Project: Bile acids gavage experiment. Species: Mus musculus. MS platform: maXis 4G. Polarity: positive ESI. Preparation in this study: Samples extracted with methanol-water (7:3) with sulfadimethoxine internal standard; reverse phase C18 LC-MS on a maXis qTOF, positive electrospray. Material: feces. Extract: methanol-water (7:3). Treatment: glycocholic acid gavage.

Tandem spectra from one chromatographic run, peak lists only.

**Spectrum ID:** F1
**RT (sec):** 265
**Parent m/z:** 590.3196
#Peak m/z	Rel. Int.
206.118	0.08
277.190	0.08
343.164	0.67
344.171	1.00
345.174	0.10
424.257	0.05
425.250	0.02
442.268	0.05
468.247	0.27
469.254	0.18
470.262	0.03

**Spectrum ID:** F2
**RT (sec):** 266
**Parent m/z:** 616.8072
#Peak m/z	Rel. Int.
120.087	0.08
136.079	0.23
167.069	0.07
171.116	0.09
206.116	0.06
207.114	0.58
219.110	0.06
235.078	0.05
235.108	1.00
236.109	0.15
242.152	0.05
263.137	0.26
264.139	0.05
277.190	0.16
289.152	0.05
318.178	0.09
323.163	0.05
334.173	0.46
335.182	0.13
362.168	0.05
376.225	0.05
391.184	0.17
405.211	0.15
454.267	0.12
490.222	0.08
491.234	0.08
504.259	0.04
552.277	0.06

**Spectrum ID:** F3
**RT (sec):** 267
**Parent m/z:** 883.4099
#Peak m/z	Rel. Int.
213.126	0.02
229.155	0.02
250.145	0.05
261.162	0.02
263.140	0.02
267.170	0.12
291.067	0.03
315.133	0.10
323.090	0.49
324.092	0.12
347.157	0.05
374.240	0.03
421.170	0.02
422.159	0.10
423.160	0.02
439.186	0.28
440.190	0.07
441.191	0.03
489.304	0.02
493.194	0.09
494.195	0.02
589.255	0.15
590.255	0.08
617.247	1.00
618.253	0.26
619.251	0.09
883.408	0.06

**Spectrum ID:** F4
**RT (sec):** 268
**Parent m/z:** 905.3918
#Peak m/z	Rel. Int.
177.053	0.15
185.095	0.07
187.070	0.10
215.141	0.12
244.129	0.08
263.137	0.06
295.246	0.08
303.172	0.08
312.213	0.06
325.113	0.10
351.079	0.06
358.163	0.08
374.244	0.07
380.151	0.08
438.280	0.07
441.191	0.06
455.150	0.07
468.250	0.08
475.187	0.09
498.261	0.07
523.260	0.10
533.188	0.08
592.302	0.14
593.337	0.12
762.358	0.07
903.376	0.07
903.524	0.07
905.394	1.00

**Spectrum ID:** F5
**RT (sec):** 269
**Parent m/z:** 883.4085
#Peak m/z	Rel. Int.
86.099	0.04
137.062	0.04
169.102	0.03
201.056	0.08
215.136	0.04
243.136	0.04
250.148	0.11
267.170	0.14
298.110	0.05
315.138	0.12
316.140	0.03
323.091	0.63
324.095	0.12
422.166	0.08
423.160	0.05
437.166	0.07
439.183	0.37
440.184	0.10
441.191	0.05
493.194	0.12
494.201	0.07
589.253	0.18
590.248	0.05
615.231	0.09
616.239	0.04
617.248	1.00
618.251	0.44
619.254	0.10

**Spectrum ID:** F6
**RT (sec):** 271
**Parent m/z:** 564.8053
#Peak m/z	Rel. Int.
86.100	0.55
120.086	0.97
121.088	0.42
129.100	0.28
137.061	0.51
179.073	0.43
192.100	0.33
193.103	0.32
201.091	0.28
217.163	0.37
229.159	0.28
233.165	0.82
259.106	0.53
261.126	0.65
265.152	0.39
267.174	0.53
279.162	0.35
305.181	0.28
311.175	0.79
318.176	0.38
322.157	1.00
339.170	0.32
350.153	0.49
431.314	0.29
462.196	0.38
484.365	0.31
547.367	0.34
562.311	0.30

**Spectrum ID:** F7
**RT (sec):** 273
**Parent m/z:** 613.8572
#Peak m/z	Rel. Int.
169.099	0.07
175.116	0.10
180.102	0.07
181.062	0.08
185.128	0.09
199.074	0.08
200.142	0.07
217.084	0.33
228.128	0.08
232.139	0.20
242.150	0.09
245.077	1.00
246.078	0.06
263.132	0.09
288.114	0.09
316.114	0.88
317.117	0.17
345.223	0.10
346.227	0.07
353.107	0.06
429.201	0.38
430.207	0.12
458.305	0.22
459.320	0.08
528.258	0.07
529.265	0.08
571.404	0.12
611.292	0.06

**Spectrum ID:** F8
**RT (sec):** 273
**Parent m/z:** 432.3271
#Peak m/z	Rel. Int.
102.061	0.10
109.106	0.08
118.090	1.00
119.092	0.07
126.028	0.13
126.134	0.08
137.063	0.10
139.114	0.08
146.080	0.08
147.082	0.08
151.076	0.24
153.087	0.07
161.105	0.08
175.147	0.08
189.118	0.08
191.106	0.13
204.108	0.09
213.165	0.08
222.093	0.08
228.045	0.07
230.082	0.08
236.066	0.07
242.127	0.08
253.194	0.09
255.128	0.07
276.137	0.08
300.127	0.10
417.245	0.08

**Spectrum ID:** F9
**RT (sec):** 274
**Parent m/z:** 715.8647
#Peak m/z	Rel. Int.
104.060	0.06
217.137	1.00
218.143	0.10
219.130	0.11
243.141	0.06
245.132	0.70
246.133	0.15
259.101	0.12
265.089	0.06
294.177	0.12
304.173	0.06
322.134	0.06
324.261	0.06
332.161	0.17
356.118	0.06
359.165	0.06
381.189	0.06
397.250	0.06
402.187	0.07
419.194	0.15
483.169	0.06
548.237	0.09
549.247	0.08
566.257	0.09
567.275	0.12
593.785	0.06
619.310	0.08
713.319	0.06

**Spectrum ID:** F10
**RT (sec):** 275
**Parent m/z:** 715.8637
#Peak m/z	Rel. Int.
104.055	0.13
136.081	0.08
147.115	0.10
172.117	0.18
175.070	0.08
201.123	0.08
207.112	0.07
213.127	0.08
217.137	1.00
218.144	0.18
219.145	0.09
244.129	0.07
245.131	0.89
247.135	0.11
294.179	0.10
306.135	0.08
308.155	0.11
322.143	0.08
332.163	0.17
393.206	0.07
401.192	0.13
419.194	0.09
435.174	0.07
520.256	0.10
549.264	0.07
651.339	0.10
713.414	0.09
715.867	0.07

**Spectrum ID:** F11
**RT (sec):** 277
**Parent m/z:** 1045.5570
#Peak m/z	Rel. Int.
136.077	0.07
167.071	0.03
201.122	0.03
229.122	0.03
261.124	0.16
262.122	0.05
265.118	0.03
295.161	0.06
360.191	0.12
361.196	0.04
374.202	0.15
378.202	0.15
463.293	0.05
464.296	0.03
491.287	0.16
492.292	0.04
555.279	1.00
556.281	0.29
557.291	0.06
588.353	0.05
638.308	0.04
668.356	0.08
751.400	0.06
752.415	0.03
864.472	0.08
865.471	0.04
866.487	0.04
1045.565	0.27

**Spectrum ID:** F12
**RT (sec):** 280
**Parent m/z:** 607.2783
#Peak m/z	Rel. Int.
120.083	0.06
124.078	0.07
132.098	0.04
147.046	0.04
159.112	0.06
164.078	0.07
177.057	0.04
177.101	0.05
180.102	1.00
181.097	0.08
182.079	0.12
187.092	0.05
189.126	0.04
202.143	0.04
213.123	0.05
226.083	0.04
279.169	0.04
287.137	0.04
291.165	0.04
301.155	0.04
303.165	0.26
304.173	0.06
318.154	0.05
467.217	0.04
482.232	0.05
483.220	0.07
605.284	0.04
607.275	0.14

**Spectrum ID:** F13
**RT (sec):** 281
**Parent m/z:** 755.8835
#Peak m/z	Rel. Int.
171.150	0.16
201.122	0.40
229.117	0.74
230.118	0.23
277.151	0.07
278.155	0.11
293.211	0.07
303.169	0.10
321.169	0.07
323.116	0.09
328.183	1.00
329.189	0.15
399.259	0.10
427.251	0.27
428.247	0.07
443.219	0.07
450.235	0.09
464.229	0.24
466.239	0.08
538.289	0.09
556.295	0.15
557.305	0.07
570.322	0.07
669.394	0.12
679.323	0.12
753.356	0.07
753.394	0.09
755.884	0.12

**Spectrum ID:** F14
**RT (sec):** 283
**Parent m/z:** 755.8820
#Peak m/z	Rel. Int.
109.107	0.06
147.117	0.18
175.119	0.06
201.124	0.28
217.133	0.05
229.119	1.00
230.066	0.08
230.120	0.07
240.099	0.05
244.150	0.05
263.130	0.09
278.151	0.11
281.143	0.07
323.121	0.05
328.183	0.76
329.187	0.13
381.261	0.06
427.255	0.30
428.266	0.07
441.280	0.06
457.201	0.06
464.238	0.11
556.296	0.14
557.320	0.06
592.283	0.11
669.381	0.17
680.307	0.05
711.133	0.05

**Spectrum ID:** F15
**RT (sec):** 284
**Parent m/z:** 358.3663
#Peak m/z	Rel. Int.
93.074	0.02
106.990	0.02
107.092	0.03
112.071	0.02
113.075	0.02
120.085	0.02
123.083	0.03
131.053	0.03
134.100	0.02
135.121	0.03
139.116	0.02
141.040	0.02
143.085	0.03
152.014	0.02
167.090	0.02
169.097	0.02
184.210	0.14
189.104	0.02
201.162	0.02
202.218	0.18
203.224	0.04
234.141	0.02
245.121	0.02
249.067	0.02
252.245	0.02
257.082	0.02
301.123	0.02
358.365	1.00

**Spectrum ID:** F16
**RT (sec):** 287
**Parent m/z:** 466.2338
#Peak m/z	Rel. Int.
86.103	0.18
94.073	0.07
96.083	0.10
112.079	0.40
113.073	0.12
120.086	0.06
124.115	0.14
126.132	0.12
139.090	0.08
145.102	0.06
157.097	0.12
160.082	0.18
166.086	0.10
169.110	0.07
169.135	0.38
172.117	0.05
177.056	0.06
180.103	0.05
181.135	0.67
182.139	0.13
209.130	0.06
225.160	1.00
226.160	0.09
228.046	0.15
229.135	0.14
231.144	0.07
233.163	0.06
279.169	0.11

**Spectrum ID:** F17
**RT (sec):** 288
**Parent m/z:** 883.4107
#Peak m/z	Rel. Int.
115.090	0.18
137.062	0.09
183.113	0.14
186.088	0.13
209.085	0.10
216.104	0.09
230.155	0.07
235.112	0.08
244.129	0.13
250.137	0.07
267.168	0.32
268.179	0.07
291.139	0.11
293.151	0.48
293.213	0.09
294.153	0.17
316.134	0.13
325.106	0.30
326.109	0.13
351.087	0.28
377.275	0.08
439.186	0.42
592.265	0.12
617.251	1.00
618.253	0.34
707.370	0.07
867.742	0.08
883.412	0.35

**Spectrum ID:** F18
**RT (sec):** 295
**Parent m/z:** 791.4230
#Peak m/z	Rel. Int.
99.052	0.06
138.044	0.07
147.035	0.06
147.071	0.06
182.088	0.06
210.040	0.05
215.142	0.10
227.179	0.06
232.913	0.07
244.123	0.07
247.106	0.06
247.136	0.06
258.181	0.06
263.137	1.00
264.146	0.17
300.157	0.08
321.904	0.05
328.220	0.14
331.225	0.06
333.104	0.06
334.167	0.08
361.109	0.07
371.254	0.09
399.263	0.17
425.260	0.08
462.262	0.06
530.253	0.07
783.911	0.06

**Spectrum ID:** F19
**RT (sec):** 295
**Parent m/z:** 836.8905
#Peak m/z	Rel. Int.
131.055	0.07
147.046	0.08
173.129	0.08
182.072	0.07
203.151	0.08
209.076	0.07
244.083	0.07
270.140	0.08
283.128	1.00
284.139	0.15
293.200	0.08
332.126	0.07
345.169	0.08
361.216	0.07
385.202	0.07
385.249	0.07
415.277	0.07
426.326	0.12
427.285	0.07
431.282	0.10
437.182	0.07
442.192	0.07
480.274	0.07
558.272	0.07
746.852	0.12
753.258	0.08
780.863	0.07
834.511	0.10

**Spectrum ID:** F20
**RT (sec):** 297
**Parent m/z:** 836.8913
#Peak m/z	Rel. Int.
229.071	0.03
247.109	0.02
283.127	0.04
331.091	0.02
337.246	0.02
355.263	0.38
356.264	0.08
373.206	0.03
373.272	0.65
374.277	0.22
375.262	0.02
389.267	0.02
390.265	0.02
391.280	0.23
392.286	0.10
409.293	0.13
410.301	0.03
411.231	0.02
426.190	0.02
426.318	0.13
427.320	0.05
429.252	0.03
431.274	1.00
432.276	0.15
449.283	0.04
787.704	0.02
818.580	0.04
834.374	0.02

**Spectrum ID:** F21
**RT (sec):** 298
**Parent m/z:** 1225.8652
#Peak m/z	Rel. Int.
355.261	0.36
356.265	0.11
373.271	1.00
374.275	0.23
375.277	0.04
391.282	0.48
392.285	0.13
409.291	0.15
410.294	0.04
817.580	0.24
818.583	0.13
819.582	0.03

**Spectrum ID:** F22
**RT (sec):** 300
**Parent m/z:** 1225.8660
#Peak m/z	Rel. Int.
355.260	0.48
356.261	0.13
357.268	0.03
373.203	0.02
373.272	1.00
374.276	0.40
375.279	0.04
391.283	0.50
392.288	0.13
393.295	0.02
407.274	0.02
409.293	0.19
410.291	0.04
799.562	0.04
817.590	0.18
818.581	0.15
819.592	0.03

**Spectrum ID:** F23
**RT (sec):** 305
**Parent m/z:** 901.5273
#Peak m/z	Rel. Int.
147.115	0.27
217.132	0.17
245.133	0.19
342.192	0.09
365.298	0.08
373.273	0.25
374.270	0.10
379.295	1.00
380.300	0.38
381.303	0.13
427.278	0.09
431.329	0.11
455.267	0.10
455.292	0.09
491.309	0.54
492.324	0.12
493.230	0.08
495.248	0.07
496.308	0.09
497.313	0.07
506.332	0.26
670.401	0.08
720.470	0.08
740.456	0.10
780.455	0.08
853.522	0.08
899.490	0.08
901.530	0.17

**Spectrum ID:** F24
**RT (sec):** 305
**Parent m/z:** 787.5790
#Peak m/z	Rel. Int.
93.054	0.03
117.039	0.03
177.053	0.06
199.146	0.03
201.126	0.03
241.136	0.03
273.185	0.04
287.126	0.03
291.210	0.04
292.179	0.03
293.211	0.02
295.223	0.03
296.233	0.04
344.254	0.05
355.267	0.03
360.183	0.03
361.284	0.36
362.283	0.14
363.136	0.03
373.272	0.05
377.285	0.04
379.295	1.00
380.294	0.22
381.300	0.04
383.200	0.03
405.229	0.03
453.248	0.03
753.413	0.03

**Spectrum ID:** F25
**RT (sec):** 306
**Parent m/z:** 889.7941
#Peak m/z	Rel. Int.
136.077	0.08
158.093	0.07
177.057	0.08
187.102	0.06
213.122	0.08
259.092	0.07
293.210	0.07
300.147	0.06
356.279	0.09
363.204	0.08
365.319	0.09
372.101	0.06
373.271	0.07
379.293	1.00
380.297	0.26
383.332	0.18
456.200	0.07
463.250	0.09
467.339	0.09
499.203	0.06
500.214	0.07
512.266	0.09
513.286	0.07
579.218	0.08
648.840	0.08
689.968	0.06
705.807	0.08
740.344	0.07

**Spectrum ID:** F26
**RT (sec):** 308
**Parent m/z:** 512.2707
#Peak m/z	Rel. Int.
138.052	0.14
149.130	0.09
152.086	0.12
153.053	0.12
154.086	0.16
175.112	0.07
177.050	0.08
179.073	0.07
186.151	0.07
189.127	0.09
220.070	0.07
220.145	0.36
221.150	0.10
242.168	0.09
256.127	0.17
259.179	0.15
259.212	0.07
284.131	0.22
301.150	0.07
302.133	0.32
327.169	0.08
369.217	0.10
415.178	0.07
415.215	0.46
416.222	0.08
417.230	0.07
431.270	0.07
512.268	1.00

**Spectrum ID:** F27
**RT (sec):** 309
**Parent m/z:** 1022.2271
#Peak m/z	Rel. Int.
355.263	0.10
356.263	0.03
373.272	0.44
374.275	0.10
391.282	1.00
392.285	0.28
393.285	0.04
817.581	0.62
818.582	0.33
819.591	0.09
820.598	0.02

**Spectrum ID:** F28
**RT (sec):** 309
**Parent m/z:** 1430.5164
#Peak m/z	Rel. Int.
373.269	0.04
391.282	0.16
392.289	0.05
817.582	1.00
818.585	0.55
819.593	0.18
820.589	0.03

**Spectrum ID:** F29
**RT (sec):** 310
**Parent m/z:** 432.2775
#Peak m/z	Rel. Int.
93.078	0.17
95.089	0.35
101.065	0.20
107.090	0.25
119.089	0.26
133.106	0.44
143.090	0.23
145.103	0.23
147.114	0.32
159.121	0.50
161.133	0.76
172.121	0.20
173.132	0.35
177.121	0.23
181.096	0.23
185.134	0.23
187.145	0.22
193.121	0.33
195.128	0.19
199.145	0.19
237.171	0.24
239.181	0.37
255.209	0.23
299.034	0.20
319.240	0.25
337.250	0.55
355.260	1.00
432.275	0.90

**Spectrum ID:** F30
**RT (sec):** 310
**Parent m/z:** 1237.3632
#Peak m/z	Rel. Int.
320.249	0.06
323.242	0.06
345.137	0.06
355.260	0.06
373.234	0.07
373.274	0.29
374.279	0.12
391.281	0.72
392.288	0.22
409.203	0.05
410.211	0.06
415.223	0.06
424.302	0.08
425.304	0.05
426.320	0.92
427.316	0.21
431.277	0.22
621.803	0.07
727.332	0.06
817.450	0.07
817.580	1.00
818.584	0.60
819.590	0.16
839.449	0.06
839.488	0.07
839.562	0.51
840.565	0.26
841.580	0.11
